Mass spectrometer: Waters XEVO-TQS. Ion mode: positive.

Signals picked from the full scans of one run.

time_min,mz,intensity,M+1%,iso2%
8.32,140.375,3.2e6,-,-
8.32,147.800,3.1e6,-,-
8.32,190.875,2.7e6,-,-
8.34,119.318,3.9e6,-,-
8.34,59.345,3.7e6,-,-
8.34,140.695,3.6e6,-,-
8.34,193.691,3.4e6,-,-
8.34,183.387,2.3e6,-,-
8.35,226.974,3.7e6,-,-
8.35,199.452,3.6e6,-,-
8.35,140.951,3.4e6,-,-
8.37,193.948,3.4e6,-,-
8.39,133.975,3.4e6,-,-
8.39,140.631,2.8e6,-,-
8.40,143.063,3.8e6,-,-
8.40,127.766,3.6e6,-,-
8.40,198.684,3.1e6,-,-
8.40,124.054,2.6e6,-,-
8.42,227.102,3.9e6,-,-
8.42,118.229,3.7e6,-,-
8.42,61.201,3.4e6,-,-
8.42,134.103,3.3e6,-,-
8.42,190.747,3.2e6,-,-
8.42,118.870,3.2e6,-,-
8.42,124.118,2.9e6,-,-
8.42,119.190,2.6e6,-,-
8.44,191.323,3.8e6,-,-
8.44,198.620,3.3e6,-,-
8.45,218.782,3.4e6,-,-
8.45,128.086,3.4e6,-,-
8.45,115.925,3.3e6,-,-
8.45,218.717,2.8e6,-,-
8.45,100.052,2.7e6,-,-
8.45,61.265,2.7e6,-,-
8.47,164.313,3.9e6,-,-
8.47,219.102,3.1e6,-,-
8.49,115.861,3.8e6,-,-
8.49,97.684,3.7e6,-,-
8.49,198.748,3.2e6,-,-
8.50,144.792,4.0e6,-,-
